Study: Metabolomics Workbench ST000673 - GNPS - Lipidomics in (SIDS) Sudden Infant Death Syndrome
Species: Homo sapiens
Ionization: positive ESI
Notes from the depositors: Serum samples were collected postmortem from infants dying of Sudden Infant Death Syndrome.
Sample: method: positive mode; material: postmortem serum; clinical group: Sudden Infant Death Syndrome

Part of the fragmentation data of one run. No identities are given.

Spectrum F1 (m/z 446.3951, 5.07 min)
164.1059 13
165.0908 62
203.1294 5
205.1230 3
308.2950 3
405.3164 11
411.3307 16
427.0223 4
428.3896 100
429.3471 4
429.3740 30
446.3905 86

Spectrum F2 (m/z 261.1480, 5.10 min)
60.0474 6
98.9764 100
99.9790 43
140.0022 33
158.9932 33
159.0009 7
159.0352 21
159.9121 14
159.9988 29
177.0638 14
191.0892 11
201.0602 6
201.0702 8
201.1142 8
220.0610 12
220.0970 16
244.1397 13

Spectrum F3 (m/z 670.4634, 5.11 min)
100.1108 3
111.0464 3
119.0861 12
135.0817 4
239.2374 17
281.1389 7
373.3511 5
385.2957 28
501.3623 19
519.3636 40
607.4523 8
635.5234 8
653.3697 4
653.4594 100

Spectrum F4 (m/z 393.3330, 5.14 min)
71.0869 2
72.0917 1
114.1426 1
127.0919 1
149.0225 30
150.0254 26
151.0287 16
167.0326 5
168.0397 4
169.0405 4
261.1637 1
262.1517 1
280.1586 3
281.1642 4
361.3347 1
375.3651 1
393.3333 100

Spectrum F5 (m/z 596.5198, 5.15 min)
88.1131 6
131.0875 3
137.1265 3
181.1179 5
261.2230 4
279.2306 100
285.2480 5
297.2404 34
519.1332 11
561.4522 6
561.4876 88
579.4473 10
579.4973 90
579.5424 6
596.5246 80

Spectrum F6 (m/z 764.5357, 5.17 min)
143.1539 8
184.0733 6
311.2505 4
313.2746 36
337.2750 59
339.2888 6
575.4991 6
579.5249 9
616.1671 13
616.1903 6
617.1776 69
677.5447 14
697.5302 9
711.4952 100
729.4839 9
729.5043 19
747.5209 38
764.5372 79

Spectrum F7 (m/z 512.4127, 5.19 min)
89.0611 5
133.0848 15
177.1100 6
239.1453 4
327.2017 44
495.3594 2
495.3869 5
495.4599 2
512.4133 100

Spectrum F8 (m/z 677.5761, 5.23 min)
184.0735 100
185.0766 36
186.0777 17
659.5419 5

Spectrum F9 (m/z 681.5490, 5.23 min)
468.4800 2
474.4650 1
492.4744 1
498.4864 15
622.4750 28
664.4706 1
681.5479 100

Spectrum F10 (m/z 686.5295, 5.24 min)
184.0740 37
492.4764 4
514.4590 24
545.4502 3
638.4516 44
639.4540 5
675.5438 100
676.5439 11
686.5291 26

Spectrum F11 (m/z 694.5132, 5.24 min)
74.0994 2
184.0749 1
252.2294 1
264.2727 1
346.0137 1
448.7804 1
474.4651 10
492.4740 8
493.4780 1
579.5343 21
621.3470 2
628.3998 1
654.4212 1
664.9720 7
665.4860 2
692.8062 1
694.5177 100

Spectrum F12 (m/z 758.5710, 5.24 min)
184.0734 19
514.4656 2
515.4627 4
617.5220 2
638.4458 2
639.4573 9
697.5195 3
698.5297 54
758.5677 100

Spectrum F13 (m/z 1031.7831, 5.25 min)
184.0724 2
638.4580 1
694.5173 12
697.5275 16
698.5223 4
699.5336 6
837.4744 4
1031.7751 100

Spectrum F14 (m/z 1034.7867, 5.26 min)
514.4639 4
638.4476 22
639.4476 6
644.3124 9
697.5229 100
698.5278 13
1034.7838 29

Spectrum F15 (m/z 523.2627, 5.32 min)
131.0836 35
159.0202 47
159.0768 100
463.3969 27

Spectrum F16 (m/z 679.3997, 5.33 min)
59.0635 6
184.0732 58
185.0759 9
619.1847 3
621.3412 6
679.3962 100

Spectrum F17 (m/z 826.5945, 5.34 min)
184.0730 16
723.5383 5
808.5846 56
826.5864 100

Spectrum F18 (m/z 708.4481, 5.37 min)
88.1132 10
495.4349 1
495.4977 2
519.4914 1
524.4932 2
525.5087 10
593.5112 3
593.5393 1
621.3499 8
648.4719 1
648.4987 2
649.4942 23
651.3973 1
691.3625 1
691.4809 3
691.5158 1
708.4392 100

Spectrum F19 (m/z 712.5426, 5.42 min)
59.0628 5
184.0734 100
517.4346 4
518.4524 3
540.4640 12
540.4842 11
541.4769 3
571.4765 4
641.4274 6
642.4083 3
653.4249 5
664.4640 28
665.4668 11
700.4874 37
701.4932 35
701.5543 67
702.5512 5
702.5793 3

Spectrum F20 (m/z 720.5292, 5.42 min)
100.1118 1
184.0720 9
185.0735 1
262.2419 1
280.2641 1
313.1492 2
429.3809 1
500.4846 4
518.4962 7
579.5227 2
604.4234 1
605.5569 3
616.1520 1
621.3466 11
690.9969 6
691.4957 5
717.4787 2
720.5374 100

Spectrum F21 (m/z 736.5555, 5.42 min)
184.0736 16
595.4661 7
617.1805 4
678.5057 100
736.5566 21

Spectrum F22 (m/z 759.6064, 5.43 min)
184.0739 81
185.0778 7
642.4246 4
701.4960 7
701.5588 100

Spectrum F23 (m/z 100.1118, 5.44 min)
53.0443 3
55.0580 97
59.0629 3
83.0875 82
100.1141 100

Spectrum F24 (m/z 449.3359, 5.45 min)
59.0639 100
165.0925 10
166.0912 7
419.2321 7
431.3786 83

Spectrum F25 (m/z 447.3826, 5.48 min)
57.0729 5
71.0896 6
85.1024 10
141.1645 10
149.0233 26
163.1120 4
165.0903 72
166.0935 29
167.0357 5
175.1141 4
177.0891 5
205.1241 4
289.1841 10
307.1877 4
411.3676 4
429.3760 100
430.3738 31

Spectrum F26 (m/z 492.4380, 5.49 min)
60.0831 4
100.1153 8
101.1114 11
102.1289 100
165.0884 7
251.0470 15
307.1133 17
363.1791 45
391.2839 5
399.0599 3
419.2340 28
429.3708 24
433.2793 6
447.3378 3
475.2972 51

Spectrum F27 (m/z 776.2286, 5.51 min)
184.0734 37
281.0507 8
339.2924 6
340.2918 6
355.0707 33
371.1029 29
429.0892 18
445.1177 29
503.1105 8
519.1350 7
593.4631 12
616.1958 13
617.1741 25
717.4431 32
723.5280 6
741.1887 15
741.2298 8
776.2296 100

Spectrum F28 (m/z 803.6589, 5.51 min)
184.0732 11
219.1748 100
220.1779 82
221.1804 22
413.2654 4
730.4687 4
786.5312 34
803.6613 32

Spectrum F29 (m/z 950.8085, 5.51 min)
167.1468 12
504.4384 100
647.4908 9
699.5370 12
700.5677 12
888.5259 7
919.9318 7
950.8034 4

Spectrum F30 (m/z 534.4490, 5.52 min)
88.0803 7
88.1140 100
127.0939 6
143.1505 13
397.0508 12
411.1015 10
475.3820 8
534.4484 70

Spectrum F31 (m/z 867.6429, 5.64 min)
184.0721 12
780.5536 100
807.5251 4
867.6530 8

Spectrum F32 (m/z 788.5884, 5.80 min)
184.0730 20
603.5302 31
730.5356 100
788.5842 84

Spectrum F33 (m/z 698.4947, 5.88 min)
119.0867 19
264.2644 48
267.2560 11
267.2759 11
413.3189 67
506.5085 20
518.5003 40
529.3788 33
547.3855 41
547.4124 10
594.1610 5
638.1375 11
638.1597 62
638.1852 19
639.4622 44
656.1661 22
681.4309 11
681.4542 100

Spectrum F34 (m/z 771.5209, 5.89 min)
184.0696 6
194.9997 11
385.2736 2
387.2375 2
667.4802 5
710.6002 5
711.6002 16
725.5306 26
726.5563 19
740.5250 15
741.0145 5
741.5189 41
771.5197 100

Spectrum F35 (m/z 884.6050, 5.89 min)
100.1115 1
184.0800 1
304.0263 3
666.4778 3
703.5606 2
721.4099 1
721.4489 1
725.5554 3
726.5616 4
743.4705 1
765.4644 1
802.5353 4
824.5144 12
824.5495 7
826.5671 1
867.5854 1
884.6005 100

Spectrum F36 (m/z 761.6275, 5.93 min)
184.0734 25
703.5731 100
761.6235 19

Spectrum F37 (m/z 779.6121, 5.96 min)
146.9816 5
184.0725 100
429.3757 4
430.3782 4
445.3743 4
542.4937 3
574.4904 15
595.4602 5
596.4713 36
666.4846 4
719.4761 4
720.4656 45
761.5837 8
777.0570 5

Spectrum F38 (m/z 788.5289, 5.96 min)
184.0720 5
361.2733 4
603.5336 45
647.5009 48
730.5339 2
788.5327 100

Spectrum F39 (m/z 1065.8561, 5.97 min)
184.0727 16
542.4967 5
666.4858 11
703.5736 100
704.5739 11
725.5497 71
726.5581 10
1065.8418 37

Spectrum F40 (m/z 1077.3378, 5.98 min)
542.4899 6
543.4948 3
666.4823 19
667.4855 8
725.5553 100
726.5579 58
1077.3364 58

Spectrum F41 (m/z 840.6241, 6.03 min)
184.0729 12
782.5674 100
840.6138 27

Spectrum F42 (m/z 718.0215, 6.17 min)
146.9814 3
184.0725 62
185.0758 5
478.3264 5
523.4724 7
538.5139 5
545.4537 14
546.4537 7
556.5287 8
603.5258 3
669.4391 12
669.5029 4
670.4520 7
706.5362 90
706.6028 4
707.5410 100
708.5374 12
718.0315 23

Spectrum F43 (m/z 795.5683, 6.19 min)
184.0728 13
185.0763 2
339.2883 19
340.2917 17
341.3044 10
342.3083 10
606.5567 3
707.5389 3
708.5469 8
742.5427 45
760.5544 13
778.5667 23
795.5745 100

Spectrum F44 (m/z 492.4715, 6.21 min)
102.1299 3
224.2355 3
236.2379 32
251.0461 2
252.2656 6
254.2473 5
264.2686 52
282.2787 7
307.1104 5
363.1712 7
363.1886 2
419.2413 7
462.4567 3
474.4695 9
475.2896 7
475.3077 4
492.4789 100

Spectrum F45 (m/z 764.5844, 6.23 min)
184.0733 3
579.5338 91
623.5021 100
706.5363 7

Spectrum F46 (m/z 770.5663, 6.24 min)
184.0733 18
579.5328 5
580.5359 8
581.5399 37
753.5535 3
770.5683 100

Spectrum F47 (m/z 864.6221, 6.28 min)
184.0731 10
806.5661 100
864.6186 19

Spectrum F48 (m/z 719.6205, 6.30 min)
125.0005 3
184.0737 100
185.0767 40
186.0783 17
701.5853 6

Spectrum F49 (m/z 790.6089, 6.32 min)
184.0736 19
605.5492 100
649.5176 19
732.5500 4
782.5676 67

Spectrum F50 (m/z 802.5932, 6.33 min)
184.0729 19
478.3252 1
526.3267 2
527.3317 1
782.5656 34
802.5888 100

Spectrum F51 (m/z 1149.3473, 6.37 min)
184.0730 8
758.5683 100
759.5684 21
760.5774 3
780.5470 17
781.5532 16
782.5651 52
783.5741 5
1149.3333 12

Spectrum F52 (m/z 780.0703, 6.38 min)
146.9820 5
184.0733 53
185.0769 7
575.5027 9
597.4875 40
721.4777 62
758.5684 67
759.5724 100
760.5751 55

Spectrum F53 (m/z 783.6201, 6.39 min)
125.0002 7
184.0730 100
185.0759 39
781.0597 7

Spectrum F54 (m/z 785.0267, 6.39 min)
125.0002 4
184.0734 100
185.0762 28
186.0779 12
502.3339 3
785.0260 6

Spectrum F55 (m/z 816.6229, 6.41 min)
184.0733 15
631.5638 12
675.5341 3
758.5687 100

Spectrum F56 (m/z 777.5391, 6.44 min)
184.0744 2
478.2659 2
478.3312 11
479.3333 2
502.3327 15
521.2970 2
575.4979 6
605.5524 28
637.4159 2
649.4291 3
649.9392 1
664.2728 1
737.4498 3
758.5641 2
758.5895 2
761.4322 2
777.5397 100

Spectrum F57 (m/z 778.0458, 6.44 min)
184.0770 3
478.3295 8
479.3257 4
502.3283 11
503.3333 7
575.5055 5
576.4973 2
605.5427 4
606.5449 1
606.5706 4
637.9155 2
649.4225 3
649.9291 3
664.2620 1
758.5777 3
759.5785 4
775.5403 1
778.0447 100

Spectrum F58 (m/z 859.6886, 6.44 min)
184.0740 58
185.0771 8
758.5703 100
759.5728 26
760.5684 5
859.6956 3

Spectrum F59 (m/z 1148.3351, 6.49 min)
184.0727 12
597.4857 6
721.4819 8
758.5727 89
759.5730 10
780.5499 100
781.5682 8
784.5531 3
784.5967 4
806.5836 5
1148.3340 35

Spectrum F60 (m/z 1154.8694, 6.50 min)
184.0737 8
758.5687 100
759.5726 52
760.5732 5
784.5854 19
785.5872 7

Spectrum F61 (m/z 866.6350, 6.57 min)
184.0732 10
681.5814 7
808.5846 100
866.6363 17

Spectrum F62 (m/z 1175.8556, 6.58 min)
184.0742 13
748.4937 6
758.5693 30
759.5755 23
760.5594 7
780.5504 18
781.5549 20
782.5714 25
783.5734 11
784.5865 100
785.5917 73
786.5820 13
806.5628 36
807.5684 39
808.5781 29
809.5853 11
834.6074 4
1175.8519 70

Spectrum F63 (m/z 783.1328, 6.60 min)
184.0734 100
185.0761 11
758.5705 16
759.5735 16
780.5521 22
781.5541 17

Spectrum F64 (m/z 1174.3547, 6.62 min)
184.0716 12
623.5069 6
746.5626 5
747.4788 5
753.5923 5
754.5882 6
758.5393 6
758.5739 31
780.5507 50
781.5556 8
782.5770 5
784.5856 77
785.6013 5
805.5400 5
806.5674 100
807.5643 10
808.5817 5
1174.3564 82

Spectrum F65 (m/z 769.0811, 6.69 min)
124.9999 5
184.0728 100
185.0764 22
186.0773 11
627.5360 19
628.5358 31
694.5093 7
731.6072 22
753.5875 27
754.5953 4
766.5725 3
769.0739 14

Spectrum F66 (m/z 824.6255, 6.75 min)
184.0739 22
736.5755 3
737.5757 7
766.5726 100

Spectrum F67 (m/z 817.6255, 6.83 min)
184.0739 26
612.5473 9
632.5710 8
634.5256 24
734.5715 77
757.5203 8
757.5522 6
758.5174 100
759.5680 18

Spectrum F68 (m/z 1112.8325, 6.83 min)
184.0722 34
734.5637 100
734.5936 31
735.5740 72
735.6031 4
756.5506 63
757.5246 9
760.5596 22
760.5821 96
761.5848 13
762.5948 9
794.6040 9
834.5804 37
834.6232 18
1094.7772 11
1112.8445 24

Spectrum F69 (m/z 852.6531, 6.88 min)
184.0727 12
794.6036 100
852.6581 20

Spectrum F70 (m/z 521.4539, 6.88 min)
69.0679 1
109.1037 2
135.1145 2
252.2681 2
264.2683 18
265.2733 25
283.2834 7
491.5053 6
503.5106 2
521.4573 100

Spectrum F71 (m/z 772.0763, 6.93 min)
184.0734 100
185.0782 13
186.0781 3
599.4970 6
723.4912 8
724.4978 7
760.5826 48
761.5864 48
762.5955 4
772.0703 14

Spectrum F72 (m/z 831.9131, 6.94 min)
184.0733 58
185.0755 5
648.5703 6
649.5166 11
744.5622 9
772.5671 6
773.5049 7
786.6031 10
810.5995 90
811.5999 100
812.6059 19

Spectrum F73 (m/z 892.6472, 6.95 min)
184.0733 10
526.3290 3
761.5956 5
834.6026 100
892.6551 20

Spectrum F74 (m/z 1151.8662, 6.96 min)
184.0736 24
734.5592 46
735.5610 29
756.5507 11
756.6040 14
757.5399 24
760.5811 100
760.6158 11
761.5650 14
761.5861 51
782.5270 16
782.5876 24
786.5952 11
786.6224 24
810.5988 52
811.6144 27
812.6003 14
1151.8583 33
